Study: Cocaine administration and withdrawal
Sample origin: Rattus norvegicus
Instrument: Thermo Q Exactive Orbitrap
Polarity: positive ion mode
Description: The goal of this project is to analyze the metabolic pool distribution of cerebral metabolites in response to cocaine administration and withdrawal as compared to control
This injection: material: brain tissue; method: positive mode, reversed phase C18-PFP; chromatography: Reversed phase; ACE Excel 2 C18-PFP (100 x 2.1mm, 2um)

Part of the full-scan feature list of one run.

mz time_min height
731.5 4.23 7.2e4
869.7 4.23 6.3e4
489.1 4.23 4.6e4
953.7 4.23 4.4e4
945.3 4.23 3.8e4
476.5 4.23 3.7e4
482.5 4.24 6.5e4
95.4 4.24 4.4e4
946.1 4.24 3.7e4
494.5 4.24 3.6e4
502.8 4.25 7.0e4
753.6 4.25 6.9e4
510.1 4.25 6.5e4
497.2 4.25 6.1e4
491.4 4.25 6.0e4
503.7 4.26 4.4e4
491.2 4.26 3.3e4
914.1 4.27 5.2e4
368.3 4.27 3.7e4
868.4 4.27 3.2e4
906.4 4.27 3.2e4
505.6 4.27 3.1e4
524.8 4.27 6.6e4
517.4 4.27 6.1e4
511.6 4.27 6.0e4
506.4 4.27 4.8e4
518.6 4.27 4.2e4
890.9 4.27 3.7e4
916.9 4.28 1.2e5
966.3 4.28 6.0e4
986.8 4.28 3.6e4
977.5 4.29 1.3e5
178.0 4.29 7.6e4
972.5 4.29 6.4e4
160.4 4.29 6.2e4
987.4 4.29 3.5e4
954.1 4.29 3.2e4
307.2 4.30 9.9e4
532.1 4.30 7.9e4
533.1 4.30 5.5e4
520.5 4.30 3.3e4
539.4 4.30 7.0e4
797.6 4.30 4.9e4
526.1 4.30 4.7e4
527.0 4.30 3.6e4
190.1 4.30 3.3e4
537.3 4.30 3.1e4
117.2 4.31 3.6e4
819.7 4.32 3.3e4
546.8 4.32 7.3e4
535.4 4.32 4.3e4
380.4 4.33 5.9e4
206.9 4.33 5.0e4
865.3 4.33 4.8e4
541.3 4.33 3.6e4
555.6 4.34 6.5e4
568.8 4.34 6.2e4
550.3 4.34 5.0e4
561.4 4.34 6.5e4
953.7 4.34 5.5e4
562.6 4.34 5.2e4
616.3 4.34 3.1e4
967.3 4.34 3.1e4
576.2 4.36 8.2e4
865.6 4.36 7.1e4
441.0 4.36 5.7e4
570.4 4.36 5.3e4
442.1 4.36 4.1e4
866.2 4.36 3.8e4
583.8 4.36 3.4e4
231.0 4.37 7.6e4
577.3 4.37 5.2e4
242.0 4.37 1.4e5
585.1 4.37 5.5e4
598.4 4.37 3.9e4
590.7 4.38 6.3e4
591.6 4.38 4.7e4
910.7 4.38 4.7e4
453.5 4.38 4.5e4
982.5 4.39 8.3e4
988.2 4.39 6.8e4
452.4 4.39 6.4e4
330.0 4.39 5.5e4
909.8 4.39 4.5e4
463.7 4.39 4.2e4
347.2 4.39 3.3e4
737.3 4.39 3.0e4
984.6 4.39 3.0e4
920.0 4.39 1.2e5
463.0 4.39 1.1e5
987.5 4.39 6.8e4
605.3 4.39 6.7e4
977.4 4.39 6.1e4
997.1 4.39 6.1e4
914.9 4.39 5.7e4
976.6 4.39 4.9e4
459.1 4.39 4.2e4
922.5 4.39 4.2e4
599.8 4.40 6.0e4
930.0 4.40 3.7e4
926.8 4.40 3.2e4
627.6 4.41 5.2e4
470.3 4.41 3.1e4
473.9 4.41 1.4e5
614.6 4.41 6.4e4
230.2 4.42 4.1e4
485.0 4.43 1.4e5
486.3 4.43 9.8e4
640.4 4.43 7.0e4
634.8 4.43 5.3e4
629.1 4.43 4.8e4
472.3 4.43 4.7e4
642.2 4.43 3.9e4
476.4 4.43 3.5e4
480.9 4.43 3.1e4
467.6 4.43 3.0e4
481.2 4.43 4.0e4
971.0 4.43 3.3e4
491.7 4.44 6.0e4
989.4 4.44 5.1e4
483.2 4.44 4.0e4
982.0 4.44 3.8e4
984.7 4.44 3.7e4
290.2 4.45 5.5e4
649.6 4.45 4.6e4
291.2 4.45 3.2e4
507.1 4.46 1.3e5
669.9 4.46 8.0e4
502.8 4.46 5.7e4
494.1 4.46 4.6e4
489.9 4.46 4.3e4
964.0 4.46 4.0e4
364.0 4.46 3.4e4
944.3 4.46 8.4e4
968.1 4.46 5.9e4
664.2 4.46 5.2e4
658.5 4.46 4.1e4
958.1 4.46 3.3e4
214.2 4.46 3.1e4
236.1 4.46 3.0e4
518.2 4.47 1.3e5
938.7 4.47 1.1e5
684.5 4.47 1.0e5
952.1 4.47 1.0e5
840.2 4.47 6.9e4
995.1 4.47 6.7e4
876.5 4.47 6.5e4
954.0 4.47 5.0e4
933.7 4.47 4.6e4
500.9 4.47 4.5e4
951.2 4.47 4.5e4
513.7 4.47 4.2e4
959.7 4.47 3.1e4
940.5 4.47 3.1e4
884.3 4.48 8.3e4
889.7 4.48 7.6e4
878.4 4.48 6.2e4
995.4 4.48 6.1e4
505.3 4.48 6.0e4
943.8 4.48 6.0e4
946.6 4.48 5.6e4
874.0 4.48 5.3e4
954.5 4.48 5.2e4
879.1 4.48 4.8e4
509.3 4.48 4.3e4
890.4 4.48 4.0e4
898.4 4.48 3.6e4
913.9 4.48 3.3e4
465.5 4.48 1.4e5
866.3 4.48 1.1e5
803.6 4.48 1.1e5
247.2 4.48 1.0e5
871.0 4.48 1.0e5
797.9 4.48 9.5e4
464.6 4.48 7.7e4
815.8 4.48 7.3e4
879.6 4.48 7.0e4
811.0 4.48 7.0e4
873.3 4.48 5.6e4
810.0 4.48 5.4e4
520.5 4.48 5.2e4
798.5 4.48 4.6e4
283.9 4.48 4.3e4
254.2 4.48 4.1e4
364.6 4.48 3.9e4
945.2 4.48 3.6e4
819.1 4.48 3.6e4
888.8 4.48 3.5e4
805.6 4.48 3.4e4
470.7 4.48 3.4e4
387.4 4.48 3.3e4
895.2 4.48 3.2e4
699.3 4.49 1.2e5
449.6 4.49 9.3e4
524.7 4.49 7.6e4
258.1 4.49 5.6e4
512.4 4.49 4.6e4
450.5 4.49 4.6e4
693.5 4.49 4.1e4
523.3 4.49 3.9e4
